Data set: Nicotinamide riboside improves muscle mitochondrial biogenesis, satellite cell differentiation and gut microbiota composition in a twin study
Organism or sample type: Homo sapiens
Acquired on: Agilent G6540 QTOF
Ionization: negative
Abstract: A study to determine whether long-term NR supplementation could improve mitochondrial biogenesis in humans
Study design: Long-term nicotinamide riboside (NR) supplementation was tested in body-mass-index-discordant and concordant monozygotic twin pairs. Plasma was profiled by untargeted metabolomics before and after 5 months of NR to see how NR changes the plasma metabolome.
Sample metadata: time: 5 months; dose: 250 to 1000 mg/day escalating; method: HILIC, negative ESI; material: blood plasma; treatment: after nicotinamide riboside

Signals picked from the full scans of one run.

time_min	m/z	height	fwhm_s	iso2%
7.38	396.996	9.5e2	4	-
7.38	458.990	9.4e2	9	-
7.38	322.994	8.5e2	13	-
7.39	448.996	8.5e2	12	-
7.39	523.001	8.2e2	24	-
7.40	296.993	1.0e3	7	-
7.40	548.994	9.8e2	12	-
7.40	378.994	9.6e2	27	-
7.41	490.999	1.1e3	11	-
7.41	424.994	9.0e2	13	-
7.42	595.001	1.0e3	29	-
7.43	406.995	9.8e2	42	-
7.43	390.999	9.8e2	26	-
7.43	370.996	9.7e2	10	-
7.43	416.997	8.6e2	28	-
7.43	652.999	8.5e2	7	-
7.44	268.986	9.3e2	8	-
7.44	574.995	8.9e2	11	-
7.44	423.003	8.6e2	5	-
7.45	531.003	9.4e2	13	-
7.45	256.987	8.6e2	18	-
7.45	324.992	8.3e2	13	-
7.48	440.996	9.7e2	19	-
7.48	396.993	9.6e2	5	-
7.48	458.991	8.4e2	9	-
7.48	438.994	8.2e2	6	-
7.50	464.996	9.2e2	6	-
7.50	456.992	8.9e2	29	-
7.51	408.993	1.1e3	28	-
7.51	434.991	9.0e2	8	-
7.51	254.989	9.0e2	9	-
7.51	113.989	8.2e2	9	-
7.51	454.999	8.2e2	6	-
7.52	244.986	1.2e3	18	-
7.52	356.995	1.1e3	48	-
7.52	314.993	9.3e2	4	-
7.54	516.995	8.7e2	6	-
7.56	272.960	1.2e3	2	-
7.59	422.999	8.3e2	17	-
7.60	436.994	1.1e3	18	-
7.60	420.997	1.0e3	10	-
7.60	162.840	8.4e2	6	-
7.61	268.987	1.2e3	56	-
7.62	1033.989	9.6e2	34	-
7.63	449.000	9.6e2	4	-
7.63	300.995	8.4e2	4	-
7.63	450.990	8.3e2	11	-
7.64	390.994	1.1e3	6	-
7.64	374.993	1.0e3	7	-
7.64	597.001	8.8e2	10	-
7.65	356.992	1.0e3	14	-
7.65	696.999	9.0e2	19	-
7.65	442.998	8.7e2	17	-
7.65	621.007	8.2e2	9	-
7.66	695.002	9.6e2	15	-
7.66	697.010	8.8e2	7	-
7.66	228.991	8.8e2	75	-
7.66	405.001	8.5e2	4	-
7.67	368.987	1.2e3	7	-
7.67	400.997	9.6e2	8	-
7.67	490.997	8.6e2	12	-
7.68	318.985	9.3e2	15	-
7.68	661.003	9.3e2	7	-
7.68	366.998	8.9e2	9	-
7.68	508.991	8.5e2	19	-
7.69	614.998	9.0e2	13	-
7.69	672.998	8.2e2	16	-
7.70	382.997	1.0e3	17	-
7.70	326.994	9.8e2	11	-
7.70	499.004	9.0e2	4	-
7.70	566.997	8.5e2	40	-
7.70	482.996	8.3e2	17	-
7.71	472.998	9.3e2	26	-
7.71	596.996	8.2e2	24	-
7.72	514.996	8.9e2	17	-
7.72	396.992	8.8e2	20	-
7.72	306.999	8.4e2	6	-
7.72	403.003	8.2e2	5	-
7.73	458.991	9.0e2	37	-
7.73	324.992	8.8e2	20	-
7.73	500.997	8.5e2	20	-
7.73	466.994	8.5e2	13	-
7.73	453.001	8.3e2	4	-
7.74	314.990	1.1e3	13	-
7.74	276.995	1.0e3	5	-
7.74	434.998	9.5e2	6	-
7.74	394.992	8.9e2	20	-
7.74	640.995	8.9e2	22	-
7.74	342.987	8.8e2	13	-
7.74	354.992	8.7e2	11	-
7.74	338.990	8.4e2	3	-
7.75	581.000	1.1e3	28	-
7.75	226.993	8.8e2	15	-
7.76	350.992	9.8e2	17	-
7.76	424.992	8.3e2	17	-
7.76	506.993	8.3e2	17	-
7.76	464.999	8.2e2	34	-
7.77	438.996	8.5e2	12	-
7.78	338.995	1.0e3	11	-
7.78	370.996	8.6e2	5	-
7.78	344.986	8.5e2	20	-
7.78	474.999	8.4e2	7	-
7.78	760.999	8.3e2	6	-
7.79	368.987	8.7e2	3	-
7.80	564.997	1.0e3	10	-
7.80	417.000	8.6e2	9	-
7.80	418.997	8.4e2	8	-
7.81	420.997	9.4e2	6	-
7.82	306.997	9.6e2	14	-
7.82	632.996	8.6e2	23	-
7.82	601.007	8.5e2	18	-
7.82	550.995	8.4e2	10	-
7.82	582.998	8.3e2	4	-
7.83	400.994	8.9e2	18	-
7.83	468.998	8.6e2	12	-
7.83	507.000	8.3e2	8	-
7.85	374.990	1.3e3	17	-
7.85	490.991	8.7e2	8	-
7.85	660.999	8.2e2	21	-
7.86	264.991	1.1e3	6	-
7.86	440.995	9.4e2	23	-
7.86	505.002	8.7e2	7	-
7.86	438.998	8.3e2	17	-
7.87	441.000	8.3e2	5	-
7.88	244.988	1.0e3	6	-
7.88	336.991	8.6e2	14	-
7.88	348.996	8.4e2	6	-
7.89	521.005	9.6e2	4	-
7.90	622.995	9.0e2	17	-
7.91	336.860	1.3e3	4	-
7.92	522.991	8.8e2	7	-
7.92	342.990	8.2e2	10	-
7.93	548.995	9.1e2	6	-
7.93	454.993	8.2e2	4	-
7.94	482.992	8.4e2	3	-
7.95	536.991	8.9e2	6	-
7.95	278.991	8.4e2	12	-
7.96	384.993	1.0e3	11	-
7.96	712.999	9.2e2	6	-
7.96	410.988	9.1e2	4	-
7.96	522.999	8.7e2	7	-
7.96	302.989	8.5e2	7	-
7.96	582.997	8.4e2	12	-
7.97	512.997	8.5e2	18	-
7.97	666.996	8.4e2	14	-
7.99	130.993	9.9e2	6	-
7.99	644.998	9.4e2	18	-
7.99	408.993	9.1e2	27	-
7.99	670.996	8.7e2	25	-
7.99	614.994	8.5e2	17	-
8.00	450.996	9.6e2	5	-
8.00	530.995	8.4e2	25	-
8.02	502.996	9.9e2	17	-
8.02	473.000	9.3e2	18	-
8.02	334.993	9.1e2	50	-
8.04	326.990	1.1e3	18	-
8.04	544.988	1.1e3	6	-
8.04	440.996	8.3e2	15	-
8.05	226.994	1.1e3	7	-
8.06	358.996	1.1e3	49	-
8.06	490.996	9.0e2	19	-
8.06	505.001	8.6e2	15	-
8.06	396.995	8.4e2	5	-
8.06	556.992	8.4e2	12	-
8.06	400.991	8.3e2	12	-
8.08	454.997	9.0e2	12	-
8.08	350.990	8.4e2	8	-
8.10	134.865	8.9e2	17	-
8.11	564.829	8.9e2	5	-
8.12	668.789	9.9e2	4	-
8.12	132.868	9.4e2	10	-
8.14	560.994	8.6e2	5	-
8.15	372.900	8.9e2	7	-
8.16	356.996	8.9e2	13	-
8.18	586.995	8.2e2	10	-
8.19	394.994	9.6e2	9	-
8.23	496.992	8.3e2	6	-
8.24	432.996	8.5e2	8	-
8.26	400.991	8.3e2	5	-
8.28	388.992	8.4e2	12	-
8.28	555.000	8.3e2	43	-
8.29	448.998	9.4e2	12	-
8.29	368.994	8.6e2	9	-
8.30	452.997	1.1e3	7	-
8.30	439.000	9.8e2	6	-
8.31	244.986	1.1e3	9	-
8.31	300.992	1.0e3	15	-
8.34	390.998	1.0e3	20	-
8.34	228.993	8.7e2	5	-
8.34	322.997	8.6e2	13	-
8.36	226.996	8.9e2	7	-
8.36	354.991	8.2e2	18	-
8.37	454.993	9.4e2	12	-
8.37	488.994	8.8e2	32	-
8.38	296.996	9.1e2	12	-
8.38	522.999	8.8e2	14	-
8.38	341.002	8.6e2	9	-
8.38	538.995	8.5e2	6	-
8.38	444.991	8.3e2	19	-
8.39	484.998	9.4e2	15	-
8.39	566.999	8.2e2	45	-
8.40	340.996	9.8e2	7	-
8.40	344.985	8.5e2	5	-
8.43	440.996	1.0e3	35	-
8.43	374.990	9.6e2	29	-
8.44	516.997	9.5e2	30	-
8.45	1033.989	1.2e3	19	-
8.47	374.987	9.0e2	8	-
8.48	350.991	1.2e3	46	-
8.48	452.995	8.9e2	9	-
8.51	408.993	9.9e2	18	-
8.53	356.994	1.2e3	29	-
8.54	332.997	1.1e3	20	-
8.54	631.005	9.9e2	4	-
8.54	420.995	8.2e2	7	-
8.56	348.992	9.9e2	13	-
8.57	546.998	8.5e2	25	-
8.57	405.000	8.5e2	17	-
8.58	244.986	8.9e2	3	-
8.59	400.992	9.0e2	27	-
8.60	396.995	8.3e2	40	-
8.61	556.997	8.2e2	17	-
8.63	436.998	8.4e2	24	-
8.65	502.993	9.6e2	10	-
8.65	294.988	9.1e2	13	-
8.65	300.997	9.0e2	4	-
8.66	465.001	9.1e2	6	-
8.66	324.991	8.7e2	42	-
8.67	384.996	9.5e2	6	-
8.67	374.991	9.2e2	10	-
8.68	368.993	8.3e2	10	-
8.69	318.987	1.1e3	25	-
8.69	228.991	9.2e2	15	-
8.69	604.999	9.0e2	35	-
8.71	540.995	9.5e2	19	-
8.72	296.999	8.4e2	12	-
8.74	637.003	9.5e2	17	-
8.77	384.998	8.5e2	5	-
8.78	470.996	8.9e2	12	-
8.78	364.989	8.6e2	5	-
8.78	472.999	8.4e2	12	-
8.79	374.990	1.3e3	7	-
8.79	332.997	9.8e2	10	-
8.79	344.982	9.7e2	7	-
8.79	633.000	8.6e2	8	-
8.79	406.994	8.3e2	41	-
8.80	437.004	1.0e3	9	-
8.80	452.998	1.0e3	20	-
8.80	382.993	9.3e2	7	-
8.80	587.000	8.3e2	12	-
8.81	511.001	8.9e2	5	-
8.82	540.997	9.0e2	12	-
8.82	346.996	8.4e2	15	-
8.82	356.998	8.4e2	3	-
8.83	468.997	1.2e3	15	-
8.83	294.986	8.8e2	13	-
8.83	490.997	8.3e2	7	-
8.83	648.997	8.2e2	29	-
8.84	391.000	9.7e2	10	-
8.84	306.998	9.5e2	26	-
8.84	474.997	9.2e2	15	-
8.84	717.001	8.2e2	30	-
8.85	386.994	1.1e3	15	-
8.85	505.000	8.3e2	12	-
8.86	336.993	9.0e2	23	-
8.89	506.994	8.1e2	16	-
8.90	262.994	9.2e2	4	-
8.93	534.999	9.1e2	22	-
8.93	537.005	8.5e2	7	-
8.93	320.993	8.5e2	12	-
8.94	450.993	9.1e2	18	-
8.94	418.993	8.9e2	20	-
8.94	410.989	8.9e2	17	-
8.95	308.998	1.2e3	11	-
8.95	244.986	1.2e3	23	-
8.95	341.001	1.1e3	24	-
8.95	300.992	1.0e3	22	-
8.95	492.997	8.7e2	9	-
8.96	324.994	1.1e3	10	-
8.98	502.998	1.0e3	22	-
8.99	456.993	1.0e3	37	-
9.00	599.004	9.4e2	4	-
9.00	356.995	9.1e2	13	-
9.00	368.985	8.9e2	5	-
9.01	490.998	1.0e3	4	-
9.01	410.996	8.2e2	11	-
9.03	504.999	9.2e2	9	-
9.03	433.000	8.6e2	33	-
9.04	256.987	8.8e2	40	-
9.04	420.994	8.3e2	23	-
9.05	326.990	1.3e3	84	-
9.05	119.036	1.0e3	17	-
9.11	318.992	9.2e2	7	-
9.12	338.993	1.0e3	23	-
9.13	549.005	9.4e2	9	-
9.13	500.999	9.1e2	10	-
9.15	547.002	8.9e2	12	-
9.15	452.997	8.4e2	23	-
9.15	470.997	8.2e2	9	-
9.16	226.995	1.1e3	41	-
9.16	262.993	8.3e2	20	-
9.17	378.993	1.0e3	12	-
9.17	637.005	9.1e2	13	-
9.17	466.994	8.3e2	10	-
9.17	402.992	8.1e2	4	-
9.19	531.003	8.7e2	17	-
9.19	307.000	8.3e2	10	-
9.19	316.988	8.3e2	6	-
9.20	318.986	8.7e2	7	-
9.22	416.997	8.3e2	26	-
9.24	358.997	9.9e2	5	-
9.24	402.998	8.5e2	9	-
9.26	454.998	1.1e3	22	-
9.26	536.995	8.7e2	23	-
9.26	384.991	8.4e2	10	-
9.27	368.996	1.0e3	3	-
9.28	358.994	1.1e3	7	-
9.28	356.992	9.5e2	9	-
9.28	597.000	8.5e2	37	-
9.29	490.994	1.0e3	34	-
9.29	482.995	8.3e2	9	-
9.30	350.995	1.1e3	5	-
9.30	294.985	1.1e3	21	-
9.30	504.999	9.8e2	21	-
9.30	608.999	8.4e2	13	-
9.31	344.994	9.2e2	17	-
9.31	454.993	8.9e2	13	-
9.31	300.992	8.3e2	29	-
9.32	434.995	9.5e2	13	-
9.32	572.991	8.5e2	5	-
9.33	374.987	1.2e3	6	-
9.34	338.994	1.1e3	7	-
9.34	541.000	8.7e2	4	-
9.36	324.993	1.1e3	39	-
9.37	470.996	9.7e2	23	-
9.37	338.999	8.4e2	12	-
9.37	549.002	8.3e2	7	-
9.39	514.997	9.4e2	12	-
9.39	392.992	8.8e2	9	-
9.40	341.004	9.1e2	5	-
9.41	314.991	1.2e3	40	-
9.41	356.997	1.0e3	7	-
9.41	544.999	1.0e3	10	-
9.41	358.993	9.2e2	9	-
9.41	218.989	8.5e2	35	-
9.43	274.994	9.2e2	15	-
9.43	368.993	8.5e2	22	-
9.44	502.994	9.4e2	11	-
9.44	318.989	8.8e2	23	-
9.44	575.001	8.6e2	3	-
9.46	533.000	8.8e2	28	-
9.47	452.997	9.3e2	16	-
9.47	350.990	8.8e2	11	-
9.49	390.999	1.0e3	36	-
9.49	358.997	9.0e2	15	-
9.49	444.990	8.7e2	12	-
9.50	374.991	1.2e3	10	-
9.50	256.986	9.1e2	31	-
9.51	396.993	9.1e2	33	-
9.51	537.002	8.3e2	15	-
9.53	701.003	8.7e2	2	-
9.53	432.995	8.6e2	21	-
9.54	456.996	1.0e3	40	-
9.54	386.992	9.5e2	17	-
9.54	707.002	9.2e2	25	-
9.54	442.995	8.8e2	18	-
9.56	455.001	9.3e2	12	-
9.57	504.998	9.7e2	17	-
9.59	421.005	8.5e2	7	-
9.60	423.000	1.0e3	21	-
9.60	400.991	8.5e2	23	-
9.60	508.995	8.5e2	13	-
9.61	498.998	8.7e2	66	-
9.65	356.998	9.7e2	6	-
9.66	472.996	1.0e3	21	-
9.67	406.992	9.1e2	26	-
9.68	470.993	9.5e2	9	-
9.68	418.992	9.4e2	26	-
9.68	350.990	9.2e2	5	-
9.68	658.999	8.4e2	8	-
9.69	522.997	1.0e3	46	-
9.70	572.998	9.3e2	13	-
9.70	752.999	8.6e2	7	-
9.71	450.994	9.1e2	9	-
9.71	649.001	8.8e2	32	-
9.72	186.104	1.2e3	2	-
9.72	370.998	8.2e2	3	-
9.73	538.994	8.2e2	17	-
9.75	322.995	9.8e2	12	-
9.75	354.995	9.3e2	10	-
9.75	452.995	8.2e2	13	-
9.76	471.001	8.6e2	10	-
9.76	341.001	8.4e2	8	-
9.78	388.998	8.5e2	12	-
9.78	536.998	8.3e2	12	-
9.80	504.990	8.6e2	6	-
9.84	336.994	1.1e3	10	-
9.84	506.996	8.9e2	33	-
9.84	350.991	8.7e2	6	-
9.85	342.987	9.5e2	8	-
